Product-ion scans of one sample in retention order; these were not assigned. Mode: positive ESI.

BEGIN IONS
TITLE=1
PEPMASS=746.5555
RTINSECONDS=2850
184.014 100
185.026 27
186.029 10
362.268 79
363.126 3
385.282 33
386.318 2
563.635 2
605.670 5
622.605 6
687.656 5
728.683 29
729.551 3
END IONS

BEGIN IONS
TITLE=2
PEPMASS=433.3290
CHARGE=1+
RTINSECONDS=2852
85.110 31
99.016 12
127.046 61
141.023 64
148.958 17
209.098 4
211.032 5
275.074 100
279.264 3
287.726 4
289.101 97
293.144 34
307.121 26
318.968 7
320.863 45
321.938 3
322.882 34
323.962 3
345.123 3
370.235 4
375.408 3
387.352 5
388.305 6
397.322 10
398.434 3
414.383 15
415.316 48
416.278 14
END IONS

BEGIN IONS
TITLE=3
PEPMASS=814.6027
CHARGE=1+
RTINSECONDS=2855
184.034 13
627.620 8
628.620 11
629.599 100
630.479 2
673.561 37
756.592 20
796.674 6
END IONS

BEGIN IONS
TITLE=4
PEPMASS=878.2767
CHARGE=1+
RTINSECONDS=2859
183.984 8
190.990 3
223.066 4
251.064 2
267.044 14
281.045 18
297.139 7
341.045 12
355.086 100
371.130 33
389.208 3
429.128 23
445.252 25
503.071 30
519.145 8
577.049 12
593.201 7
623.654 7
693.754 6
695.623 10
801.171 3
815.160 48
818.065 3
818.731 4
819.666 31
859.799 6
860.766 17
END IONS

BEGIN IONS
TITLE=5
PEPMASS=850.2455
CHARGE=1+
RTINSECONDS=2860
184.072 18
223.049 3
267.061 4
281.045 18
297.156 7
341.090 11
355.090 73
371.073 21
429.061 16
445.123 24
503.122 23
512.398 8
519.150 8
576.660 3
577.284 16
651.717 4
665.617 15
667.759 3
763.640 2
790.766 5
791.643 6
799.253 5
813.319 3
814.058 5
815.186 100
817.579 3
831.654 14
832.703 31
END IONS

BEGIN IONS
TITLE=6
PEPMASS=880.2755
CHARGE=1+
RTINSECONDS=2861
184.093 18
267.135 20
281.048 24
341.037 23
352.344 18
355.064 100
356.074 44
357.101 94
371.122 25
429.164 16
430.065 18
431.029 32
445.203 17
447.234 23
503.247 13
504.494 25
505.231 44
521.236 13
635.650 35
636.591 53
792.658 17
793.646 65
816.354 18
817.317 84
820.612 84
821.679 28
862.066 42
862.781 32
END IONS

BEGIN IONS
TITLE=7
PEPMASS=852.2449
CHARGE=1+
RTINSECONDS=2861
184.032 20
267.159 4
281.093 6
355.163 27
356.144 21
357.123 18
371.148 10
373.162 12
429.140 7
431.194 5
445.191 6
446.279 6
447.227 10
503.282 4
505.184 13
579.306 5
602.311 5
627.645 4
653.668 7
667.714 11
669.562 4
792.804 6
793.650 11
801.046 6
815.915 7
817.215 100
833.779 10
834.690 22
END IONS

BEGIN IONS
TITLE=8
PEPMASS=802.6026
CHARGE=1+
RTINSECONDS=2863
183.999 19
503.254 3
504.343 4
603.865 2
617.667 15
619.522 20
620.551 3
646.588 2
661.661 3
683.567 2
684.582 3
725.534 2
743.541 100
744.617 64
766.820 5
784.080 13
784.725 30
785.527 7
END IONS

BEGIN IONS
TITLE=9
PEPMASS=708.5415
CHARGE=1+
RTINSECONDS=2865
124.999 3
184.072 100
185.076 26
186.077 12
END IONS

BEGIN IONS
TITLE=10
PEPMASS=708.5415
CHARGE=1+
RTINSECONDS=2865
184.012 100
185.009 32
186.000 13
END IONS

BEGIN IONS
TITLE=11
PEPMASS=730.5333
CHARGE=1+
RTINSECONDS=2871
183.980 100
670.510 13
671.481 11
END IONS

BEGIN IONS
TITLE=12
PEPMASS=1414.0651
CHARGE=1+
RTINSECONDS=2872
706.676 63
707.622 100
708.574 55
720.588 8
721.633 14
722.632 8
889.689 3
890.683 7
891.652 5
1355.143 6
END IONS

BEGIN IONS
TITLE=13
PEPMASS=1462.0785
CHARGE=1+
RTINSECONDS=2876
706.589 81
720.609 12
756.614 100
757.555 3
770.607 14
889.625 4
939.693 6
1403.175 6
END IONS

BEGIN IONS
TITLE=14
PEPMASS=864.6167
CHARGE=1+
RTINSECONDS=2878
651.612 3
665.753 3
679.677 23
681.086 2
722.470 2
804.726 9
806.037 14
806.701 100
807.613 6
818.584 2
846.759 14
END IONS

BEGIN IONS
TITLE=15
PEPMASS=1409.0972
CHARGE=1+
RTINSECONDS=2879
685.683 3
703.659 67
704.642 2
706.602 76
717.749 4
720.632 9
809.763 3
889.679 100
END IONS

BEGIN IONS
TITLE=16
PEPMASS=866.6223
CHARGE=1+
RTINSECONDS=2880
184.032 33
207.936 6
283.175 8
469.218 5
475.554 5
522.378 7
551.549 11
554.144 6
568.505 10
584.313 6
593.662 13
631.616 7
653.579 5
679.697 8
681.633 89
690.625 5
724.588 6
728.551 11
768.642 11
779.679 5
794.656 13
806.776 15
807.652 44
808.701 54
828.717 7
834.652 6
837.489 5
848.740 100
END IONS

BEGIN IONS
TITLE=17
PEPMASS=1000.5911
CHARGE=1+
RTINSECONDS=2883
407.338 13
417.314 10
551.488 8
639.606 7
665.272 10
670.711 6
740.861 10
743.987 14
745.681 11
781.093 13
806.806 8
817.831 13
824.767 11
825.540 7
826.473 8
832.683 6
870.585 10
874.544 11
902.583 18
908.799 14
912.646 7
930.636 13
941.736 6
942.839 11
944.692 8
953.624 8
956.781 36
982.879 100
END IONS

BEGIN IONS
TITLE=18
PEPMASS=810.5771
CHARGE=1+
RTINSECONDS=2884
124.999 8
127.003 2
184.072 100
185.076 35
186.077 32
187.080 6
END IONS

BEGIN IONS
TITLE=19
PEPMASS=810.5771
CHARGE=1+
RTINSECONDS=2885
183.983 100
184.969 40
185.995 29
187.007 5
728.612 4
792.518 2
END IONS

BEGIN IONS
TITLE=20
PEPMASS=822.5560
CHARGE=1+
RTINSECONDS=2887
183.980 93
198.007 8
300.017 3
450.323 3
478.435 6
496.400 5
566.433 2
637.594 5
638.584 11
639.560 9
651.604 6
741.733 2
762.556 51
763.604 26
764.629 3
804.608 100
805.591 4
END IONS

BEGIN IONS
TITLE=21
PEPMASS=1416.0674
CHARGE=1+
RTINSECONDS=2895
124.999 3
184.072 100
185.076 23
186.077 11
1298.029 3
END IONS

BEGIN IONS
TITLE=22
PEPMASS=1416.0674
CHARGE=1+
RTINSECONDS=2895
706.670 19
707.590 66
708.599 100
709.646 71
710.547 24
720.698 7
721.698 6
722.698 14
723.634 12
724.583 5
891.109 2
892.122 6
892.833 4
1356.209 3
1357.228 4
END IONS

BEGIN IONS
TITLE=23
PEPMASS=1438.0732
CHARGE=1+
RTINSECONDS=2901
706.619 100
707.678 3
720.606 13
731.911 5
732.621 100
733.394 5
746.643 16
889.668 6
915.706 5
1379.153 5
END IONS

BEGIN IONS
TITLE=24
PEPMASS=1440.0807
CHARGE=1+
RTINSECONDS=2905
706.640 58
707.641 90
708.639 47
709.486 2
720.661 9
721.664 15
722.725 7
732.656 55
733.676 100
734.649 51
746.687 8
747.684 13
748.678 10
889.677 3
890.719 6
891.760 4
915.767 3
916.741 6
917.731 5
1381.193 9
END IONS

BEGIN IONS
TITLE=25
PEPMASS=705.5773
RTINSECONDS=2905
184.040 100
185.039 37
186.172 12
687.746 12
END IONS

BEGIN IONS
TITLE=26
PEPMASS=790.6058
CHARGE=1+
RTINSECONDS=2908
184.003 37
526.413 3
603.714 2
604.700 2
605.612 98
649.595 100
650.596 2
730.591 2
732.612 44
772.554 3
END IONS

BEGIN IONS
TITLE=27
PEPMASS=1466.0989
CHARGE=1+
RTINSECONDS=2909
732.655 61
733.629 100
734.622 54
746.616 9
747.643 14
748.634 8
915.621 2
916.691 6
917.694 4
1407.170 5
END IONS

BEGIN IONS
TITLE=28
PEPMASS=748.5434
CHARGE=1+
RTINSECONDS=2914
184.020 100
198.043 3
362.260 2
364.238 3
365.261 3
492.350 2
496.394 3
549.573 4
564.572 8
565.589 9
577.605 8
607.583 3
688.560 39
689.574 27
730.621 53
731.558 3
END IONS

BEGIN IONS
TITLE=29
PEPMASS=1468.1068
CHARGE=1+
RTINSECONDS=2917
124.999 4
184.072 100
185.076 21
186.077 12
1297.753 2
END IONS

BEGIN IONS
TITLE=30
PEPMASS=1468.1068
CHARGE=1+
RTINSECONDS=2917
732.603 27
733.646 81
734.621 100
735.595 77
736.615 24
746.685 4
747.606 12
748.651 15
749.644 11
750.618 4
916.666 5
917.659 5
918.718 7
919.644 5
1409.140 8
END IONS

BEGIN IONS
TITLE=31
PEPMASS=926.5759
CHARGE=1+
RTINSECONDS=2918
304.145 12
479.355 8
501.606 7
550.460 7
551.529 7
584.714 13
641.471 15
666.705 9
670.333 8
674.459 10
708.652 15
725.700 14
727.873 8
736.104 20
754.468 8
755.704 19
780.711 8
807.036 13
807.816 29
824.794 11
828.491 12
839.536 11
842.711 9
846.811 9
855.779 11
890.715 8
908.717 100
918.059 17
END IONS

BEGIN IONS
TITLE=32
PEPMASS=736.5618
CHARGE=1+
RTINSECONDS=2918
124.999 3
184.072 100
185.076 38
186.077 43
187.080 10
END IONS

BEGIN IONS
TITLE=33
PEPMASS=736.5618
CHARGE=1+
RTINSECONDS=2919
183.993 100
184.987 46
185.966 50
186.963 12
187.984 2
677.383 3
718.557 2
END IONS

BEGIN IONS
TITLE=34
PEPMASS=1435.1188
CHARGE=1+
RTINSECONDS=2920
703.627 61
706.589 4
717.745 4
729.725 2
732.596 75
746.621 8
886.689 2
889.733 3
915.682 100
END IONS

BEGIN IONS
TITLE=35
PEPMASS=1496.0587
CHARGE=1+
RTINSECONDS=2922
524.667 5
580.489 4
706.581 6
732.577 100
733.722 12
741.566 4
746.901 13
747.747 12
748.791 7
762.487 12
763.634 18
764.654 86
778.505 20
790.609 4
874.737 7
919.724 5
931.801 4
947.699 4
1001.247 10
1002.706 6
1051.892 4
1129.865 56
1130.629 6
1131.317 5
1322.271 4
1437.055 18
1450.348 4
1478.139 9
END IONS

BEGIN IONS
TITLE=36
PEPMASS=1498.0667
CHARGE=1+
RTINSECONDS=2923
706.606 6
732.652 45
733.708 24
734.708 10
746.542 4
747.700 5
748.691 7
749.634 7
750.725 7
754.691 5
764.735 14
765.594 21
766.628 100
767.659 4
779.681 4
780.747 7
791.575 4
792.682 4
872.716 2
915.524 5
949.870 3
1004.041 5
1131.194 21
1132.153 25
1223.952 5
1381.975 3
1439.252 7
1480.217 5
END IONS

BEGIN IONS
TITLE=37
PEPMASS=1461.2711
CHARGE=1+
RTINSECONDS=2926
545.560 6
546.599 2
571.532 3
669.557 3
695.612 4
711.843 2
728.591 23
729.644 70
732.601 73
733.619 6
743.717 3
746.700 10
747.631 4
754.611 13
755.602 22
912.666 2
915.706 100
916.839 5
1095.278 4
1402.142 4
END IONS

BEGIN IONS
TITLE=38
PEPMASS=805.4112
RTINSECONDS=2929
184.080 17
621.631 14
622.583 14
664.614 3
745.566 100
746.580 73
747.535 2
786.682 2
787.706 4
END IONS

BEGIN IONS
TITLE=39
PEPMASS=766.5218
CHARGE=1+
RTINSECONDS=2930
184.041 13
623.596 8
624.617 14
625.583 100
626.352 2
668.624 2
707.587 4
END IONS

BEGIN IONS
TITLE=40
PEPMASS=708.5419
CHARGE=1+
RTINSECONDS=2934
124.999 3
184.072 100
185.076 25
186.077 11
END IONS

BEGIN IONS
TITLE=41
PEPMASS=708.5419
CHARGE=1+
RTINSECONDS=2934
183.997 100
185.024 30
186.006 16
END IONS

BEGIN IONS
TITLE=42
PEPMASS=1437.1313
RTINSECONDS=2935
703.732 4
704.712 6
705.647 67
719.746 5
732.621 95
733.632 10
734.597 3
746.702 11
915.656 100
916.795 7
917.759 8
END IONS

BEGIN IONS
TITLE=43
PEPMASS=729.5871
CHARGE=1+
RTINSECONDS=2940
183.990 100
546.510 5
669.542 6
670.501 50
711.620 14
END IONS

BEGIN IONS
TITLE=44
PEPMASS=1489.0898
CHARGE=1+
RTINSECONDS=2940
706.655 5
707.605 6
708.716 3
732.633 93
733.666 5
734.683 2
746.644 16
755.702 3
756.684 4
757.776 8
758.641 100
772.639 14
782.724 4
783.655 6
784.680 6
915.643 6
941.683 6
1431.238 7
END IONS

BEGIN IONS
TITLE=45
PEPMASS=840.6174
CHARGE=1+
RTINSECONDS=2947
627.675 2
653.708 3
654.703 4
655.640 100
656.557 3
699.597 24
780.701 3
782.636 39
822.546 5
END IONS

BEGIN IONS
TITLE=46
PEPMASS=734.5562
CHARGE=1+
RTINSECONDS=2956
184.054 100
185.036 30
186.011 11
END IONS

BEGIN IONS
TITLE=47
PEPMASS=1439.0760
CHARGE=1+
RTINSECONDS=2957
705.786 12
706.631 83
707.642 75
720.660 10
721.728 10
732.676 93
733.656 100
734.720 18
746.633 12
747.680 13
748.742 2
889.797 4
890.800 5
915.733 15
916.762 30
917.697 17
1380.269 7
END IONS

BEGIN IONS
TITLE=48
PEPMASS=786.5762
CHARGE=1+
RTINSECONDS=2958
120.966 5
124.999 4
164.008 7
184.072 100
185.076 37
186.077 36
187.080 8
623.500 5
645.482 16
END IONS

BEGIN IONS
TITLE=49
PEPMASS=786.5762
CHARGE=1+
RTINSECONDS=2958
184.011 73
185.010 31
186.000 28
186.980 7
645.540 74
646.498 2
663.578 6
727.600 7
743.506 100
END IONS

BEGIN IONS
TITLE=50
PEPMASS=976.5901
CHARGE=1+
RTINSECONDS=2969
242.138 8
314.305 8
480.379 8
584.546 11
590.463 27
594.620 7
639.624 6
653.671 21
664.572 11
708.629 10
745.220 8
748.633 12
776.786 10
782.809 26
791.855 34
804.479 11
833.002 12
843.739 7
850.707 12
859.725 16
872.622 11
876.767 7
878.772 18
883.819 8
916.723 13
918.512 20
934.852 16
958.854 100
END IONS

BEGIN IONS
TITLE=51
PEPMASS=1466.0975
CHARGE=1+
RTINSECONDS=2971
732.618 57
733.615 100
734.609 59
746.633 10
747.658 14
748.643 9
915.638 2
916.734 5
917.777 4
1407.241 4
END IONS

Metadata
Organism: Mus musculus
Mass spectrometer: LTQ Orbitrap Velos Pro
Study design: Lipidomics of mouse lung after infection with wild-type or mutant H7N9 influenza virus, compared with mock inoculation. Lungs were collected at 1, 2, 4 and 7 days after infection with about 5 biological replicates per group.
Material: lung
Time: 7 days
Method: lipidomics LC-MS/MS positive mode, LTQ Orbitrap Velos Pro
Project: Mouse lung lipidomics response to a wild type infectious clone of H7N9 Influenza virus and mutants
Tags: omics, lipidomics, H7N9
